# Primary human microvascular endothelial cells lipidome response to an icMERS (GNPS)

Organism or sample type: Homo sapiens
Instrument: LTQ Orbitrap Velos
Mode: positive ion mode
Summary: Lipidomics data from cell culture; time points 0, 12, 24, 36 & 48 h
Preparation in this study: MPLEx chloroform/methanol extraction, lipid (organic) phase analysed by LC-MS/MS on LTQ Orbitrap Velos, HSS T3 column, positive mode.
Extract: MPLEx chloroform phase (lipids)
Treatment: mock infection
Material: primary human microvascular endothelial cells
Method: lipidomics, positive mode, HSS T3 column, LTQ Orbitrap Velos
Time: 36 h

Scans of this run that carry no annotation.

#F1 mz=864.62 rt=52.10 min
<pre>
* 208.1231/3
* 540.6806/7
* 657.7250/6
* 679.6338/100
* 732.7223/7
* 733.6780/31
* 752.8301/3
* 766.7534/4
* 777.6388/8
* 805.6509/4
* 806.6708/21
* 828.9465/5
* 846.8027/4
* 847.7465/3
</pre>

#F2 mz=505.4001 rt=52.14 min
<pre>
* 151.1936/7
* 333.3770/6
* 421.4848/5
* 429.8193/4
* 445.4732/7
* 446.3022/4
* 447.5476/6
* 449.5029/20
* 451.9724/7
* 487.5681/100
* 488.4889/7
* 497.6668/4
</pre>

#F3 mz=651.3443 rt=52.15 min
<pre>
* 277.3193/10
* 295.2822/80
* 322.0334/44
* 591.6027/3
* 595.4871/9
* 632.8640/6
* 634.2576/100
</pre>

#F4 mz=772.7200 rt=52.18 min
<pre>
* 125.0000/7
* 184.0737/100
* 185.0773/22
* 186.0781/8
* 326.3784/14
</pre>

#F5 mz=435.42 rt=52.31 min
<pre>
* 95.0854/33
* 97.1011/31
* 109.1012/56
* 111.1169/29
* 113.0598/14
* 123.1169/58
* 125.1327/13
* 137.0962/11
* 137.1327/65
* 141.0912/19
* 151.1484/35
* 155.1069/15
* 165.1277/16
* 165.1642/26
* 179.1435/16
* 179.1797/26
* 183.1382/56
* 189.1641/10
* 193.1587/12
* 193.1951/11
* 197.1541/16
* 207.1746/19
* 211.1698/11
* 221.1904/16
* 225.1855/14
* 235.2061/12
* 239.2011/11
* 249.2217/15
* 263.2373/13
* 267.2322/14
* 291.2690/13
* 333.3156/12
* 351.3260/11
* 399.3989/16
* 417.4097/63
* 435.4186/100
</pre>

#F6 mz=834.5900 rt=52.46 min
<pre>
* 184.0859/100
* 185.0571/27
* 186.0758/9
* 227.1700/15
* 309.3028/21
* 649.6133/15
* 747.6072/18
</pre>

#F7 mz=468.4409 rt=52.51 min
<pre>
* 123.1170/3
* 311.2950/19
* 328.3214/20
* 368.3530/93
* 412.3795/4
* 468.4420/100
</pre>

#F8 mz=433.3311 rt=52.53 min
<pre>
* 85.1194/47
* 99.1370/20
* 127.0981/73
* 141.1095/82
* 149.0251/35
* 167.0950/4
* 191.2367/3
* 205.2113/3
* 275.1303/100
* 289.1198/100
* 293.2085/40
* 307.3398/32
* 375.4021/6
* 377.3348/6
* 414.4631/5
* 415.4406/31
* 416.3801/3
</pre>

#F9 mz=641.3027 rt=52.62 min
<pre>
* 249.2502/6
* 267.2442/83
* 340.0136/35
* 623.3995/26
* 624.3221/100
</pre>

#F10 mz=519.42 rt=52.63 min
<pre>
* 123.1631/4
* 137.1566/3
* 151.1176/8
* 435.4370/3
* 459.5284/5
* 461.5616/10
* 463.4453/13
* 473.5179/4
* 483.5082/9
* 501.4986/100
* 502.5141/5
</pre>

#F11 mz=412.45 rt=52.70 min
<pre>
* 212.2603/37
* 216.2241/3
* 240.2966/49
* 268.3289/8
* 301.3150/6
* 352.1961/5
* 370.4075/10
* 384.3677/12
* 394.4555/100
* 395.4495/32
</pre>

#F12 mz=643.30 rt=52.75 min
<pre>
* 267.3253/51
* 340.1309/6
* 341.0967/5
* 342.0522/11
* 624.9303/10
* 626.2611/100
</pre>
